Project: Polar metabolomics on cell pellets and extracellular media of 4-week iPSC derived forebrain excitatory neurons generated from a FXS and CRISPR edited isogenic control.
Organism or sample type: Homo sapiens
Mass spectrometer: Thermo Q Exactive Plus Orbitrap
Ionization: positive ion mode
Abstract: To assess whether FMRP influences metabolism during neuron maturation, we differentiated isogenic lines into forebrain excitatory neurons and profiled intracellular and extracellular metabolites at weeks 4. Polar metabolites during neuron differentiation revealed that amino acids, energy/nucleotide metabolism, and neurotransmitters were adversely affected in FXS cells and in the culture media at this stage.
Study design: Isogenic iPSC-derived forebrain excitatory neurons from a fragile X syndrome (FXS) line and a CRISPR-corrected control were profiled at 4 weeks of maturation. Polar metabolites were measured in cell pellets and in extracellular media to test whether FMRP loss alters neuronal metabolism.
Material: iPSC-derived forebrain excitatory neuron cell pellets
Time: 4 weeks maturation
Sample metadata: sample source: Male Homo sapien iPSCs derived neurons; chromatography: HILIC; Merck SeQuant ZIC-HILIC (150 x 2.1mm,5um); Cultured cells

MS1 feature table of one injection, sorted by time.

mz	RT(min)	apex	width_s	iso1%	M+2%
140.021	14.76	3.8e4	25	-	-
238.898	14.76	3.6e4	20	-	-
202.886	14.76	3.4e4	31	-	-
288.253	14.76	3.2e4	12	-	-
75.064	14.78	5.2e4	51	-	-
260.072	14.78	5.0e4	92	-	-
240.143	14.78	3.9e4	9	-	-
159.100	14.78	3.6e4	31	-	-
181.122	14.81	4.1e4	28	-	-
195.113	14.81	3.7e4	28	-	-
165.068	14.83	1.2e5	324	-	-
115.051	14.83	5.3e4	143	-	-
238.180	14.83	5.0e4	129	-	-
217.191	14.83	4.3e4	35	-	-
203.184	14.83	4.0e4	26	-	-
177.113	14.83	3.7e4	15	-	-
136.112	14.85	4.4e4	61	-	-
373.322	14.85	3.9e4	13	-	-
168.069	14.90	8.8e4	16	-	-
453.343	14.90	6.9e4	357	-	-
103.132	14.90	5.1e4	38	-	-
122.060	14.90	4.2e4	25	-	-
206.190	14.90	3.7e4	16	-	-
145.986	14.90	3.5e4	19	-	-
225.196	14.90	3.1e4	19	-	-
132.150	14.93	4.5e4	28	-	-
123.081	14.95	6.1e4	198	-	-
144.077	14.95	5.1e4	70	-	-
127.062	14.95	4.7e4	41	-	-
188.092	14.95	4.4e4	20	-	-
107.086	14.95	4.3e4	22	-	-
112.040	14.95	4.1e4	13	-	-
161.999	14.95	3.8e4	19	-	-
224.165	14.95	3.0e4	12	-	-
198.001	14.98	4.9e4	102	-	-
195.088	14.98	4.7e4	64	-	-
177.128	14.98	3.6e4	9	-	-
172.146	15.00	3.4e4	10	-	-
82.014	15.02	7.0e4	212	-	-
280.162	15.02	6.7e4	174	-	-
235.181	15.02	6.1e4	193	-	-
151.035	15.02	5.9e4	182	-	-
314.269	15.02	5.0e4	196	-	-
185.165	15.05	4.3e4	44	-	-
244.033	15.05	3.8e4	9	-	-
268.104	15.07	7.4e4	95	-	-
123.067	15.07	5.3e4	60	-	-
133.076	15.07	5.3e4	89	-	-
173.117	15.07	4.2e4	12	-	-
454.870	15.10	5.1e4	83	-	-
137.107	15.10	4.6e4	38	-	-
258.243	15.10	4.1e4	10	-	-
353.207	15.10	3.6e4	22	-	-
145.934	15.12	5.2e4	99	-	-
191.180	15.12	4.9e4	65	-	-
209.154	15.12	4.7e4	92	-	-
388.181	15.12	3.7e4	20	-	-
185.129	15.12	3.5e4	22	-	-
104.107	15.15	6.4e5	32	-	-
108.056	15.15	5.8e4	31	-	-
389.345	15.15	5.3e4	121	-	-
452.881	15.15	4.7e4	47	-	-
159.077	15.15	3.9e4	23	-	-
160.901	15.15	3.9e4	19	-	-
301.932	15.15	3.6e4	6	-	-
273.960	15.15	3.4e4	22	-	-
236.164	15.17	7.8e4	182	-	-
174.149	15.17	5.5e4	150	-	-
195.975	15.17	5.3e4	115	-	-
133.101	15.17	5.1e4	78	-	-
326.280	15.17	4.9e4	38	-	-
209.190	15.17	4.0e4	20	-	-
260.072	15.17	3.9e4	10	-	-
240.143	15.17	3.7e4	22	-	-
121.101	15.17	3.5e4	20	-	-
139.018	15.19	6.8e5	47	-	-
375.937	15.19	5.3e4	93	-	-
194.154	15.19	4.6e4	127	-	-
219.983	15.19	4.6e4	16	-	-
143.118	15.19	4.4e4	15	-	-
168.113	15.19	3.5e4	6	-	-
144.982	15.22	7.8e5	63	-	-
71.069	15.22	4.9e4	163	-	-
209.165	15.22	4.3e4	17	-	-
219.989	15.22	4.1e4	61	-	-
183.102	15.22	3.9e4	36	-	-
185.117	15.22	3.9e4	19	-	-
211.097	15.24	4.8e4	45	-	-
142.142	15.24	3.9e4	17	-	-
166.046	15.27	1.5e5	198	-	-
141.051	15.27	1.2e5	187	-	-
170.093	15.27	4.4e4	32	-	-
105.070	15.27	4.2e4	10	-	-
170.081	15.27	4.1e4	76	-	-
213.094	15.27	4.0e4	60	-	-
165.071	15.29	5.3e4	179	-	-
79.042	15.29	4.8e4	36	-	-
144.982	15.31	8.1e5	22	-	-
181.122	15.31	5.4e4	83	-	-
212.212	15.31	4.2e4	15	-	-
284.889	15.31	4.1e4	16	-	-
358.233	15.31	3.8e4	28	-	-
88.079	15.34	5.6e4	10	-	-
94.046	15.34	5.1e4	17	-	-
147.169	15.34	4.4e4	26	-	-
118.087	15.36	7.9e5	26	-	-
297.242	15.36	4.6e4	124	-	-
182.081	15.36	4.2e4	16	-	-
198.128	15.36	4.2e4	29	-	-
145.170	15.36	3.7e4	38	-	-
125.096	15.39	3.5e4	12	-	-
192.102	15.39	3.4e4	9	-	-
139.018	15.41	6.6e5	63	-	-
106.051	15.41	4.9e4	26	-	-
221.074	15.41	4.8e4	172	-	-
153.091	15.44	5.7e4	144	-	-
157.989	15.44	5.4e4	73	-	-
97.992	15.46	2.2e5	338	-	-
137.984	15.46	1.2e5	190	-	-
150.027	15.46	6.9e4	135	-	-
221.017	15.46	6.7e4	179	-	-
351.937	15.46	5.0e4	29	-	-
72.084	15.46	4.7e4	20	-	-
256.984	15.46	4.2e4	25	-	-
264.889	15.46	4.1e4	10	-	-
149.096	15.46	4.0e4	44	-	-
225.196	15.46	3.7e4	12	-	-
99.067	15.46	3.7e4	10	-	-
83.061	15.48	6.6e5	9	-	-
122.007	15.48	1.9e5	171	-	-
197.009	15.48	5.9e4	151	-	-
179.093	15.48	5.7e4	111	-	-
258.243	15.48	4.0e4	10	-	-
159.162	15.51	8.4e4	55	-	-
78.956	15.51	5.5e4	150	-	-
168.066	15.51	5.1e4	12	-	-
143.118	15.51	3.1e4	10	-	-
160.172	15.51	3.1e4	12	-	-
239.128	15.53	9.0e4	228	-	-
172.112	15.53	6.5e4	172	-	-
227.201	15.53	4.1e4	17	-	-
107.071	15.56	6.0e4	196	-	-
133.086	15.56	5.3e4	157	-	-
162.929	15.56	5.3e4	170	-	-
96.056	15.56	4.6e4	49	-	-
159.100	15.56	4.4e4	25	-	-
105.070	15.56	3.7e4	7	-	-
365.207	15.56	3.5e4	12	-	-
99.100	15.58	6.0e4	87	-	-
206.190	15.58	3.8e4	31	-	-
192.138	15.58	3.7e4	23	-	-
211.108	15.58	3.4e4	13	-	-
220.206	15.58	3.3e4	13	-	-
136.950	15.61	8.5e4	128	-	-
203.956	15.61	6.0e4	179	-	-
186.149	15.61	4.8e4	179	-	-
203.184	15.61	4.2e4	10	-	-
219.989	15.61	3.8e4	22	-	-
214.253	15.61	3.7e4	20	-	-
170.093	15.61	3.7e4	9	-	-
239.149	15.63	1.1e5	179	-	-
187.144	15.63	5.5e4	124	-	-
96.958	15.63	4.0e4	26	-	-
226.180	15.63	3.9e4	41	-	-
173.117	15.63	3.9e4	20	-	-
185.129	15.65	4.2e4	29	-	-
115.070	15.68	6.4e4	141	-	-
171.077	15.68	5.2e4	39	-	-
120.102	15.68	5.0e4	19	-	-
212.033	15.68	3.9e4	19	-	-
374.903	15.70	1.1e5	103	-	-
297.960	15.70	8.5e4	92	-	-
197.017	15.70	8.5e4	73	-	-
219.983	15.70	5.7e4	49	-	-
240.143	15.70	4.5e4	12	-	-
212.128	15.70	4.5e4	10	-	-
192.102	15.70	4.0e4	10	-	-
135.081	15.70	3.8e4	22	-	-
184.133	15.73	6.3e4	360	-	-
119.040	15.73	6.1e4	79	-	-
183.113	15.73	4.6e4	49	-	-
94.046	15.73	4.6e4	10	-	-
123.117	15.73	4.5e4	36	-	-
150.103	15.73	3.6e4	22	-	-
213.123	15.75	5.9e4	138	-	-
85.085	15.75	5.8e4	71	-	-
133.086	15.75	5.1e4	38	-	-
191.180	15.75	4.8e4	32	-	-
108.056	15.75	4.0e4	32	-	-
126.077	15.75	4.0e4	23	-	-
103.076	15.78	8.1e4	262	-	-
155.107	15.78	6.7e4	144	-	-
232.170	15.78	5.0e4	65	-	-
141.091	15.78	4.7e4	16	-	-
112.062	15.78	3.5e4	16	-	-
205.086	15.80	6.7e4	183	-	-
159.157	15.80	4.0e4	26	-	-
95.086	15.82	9.2e4	300	-	-
234.185	15.82	7.8e4	90	-	-
286.958	15.82	6.7e4	94	-	-
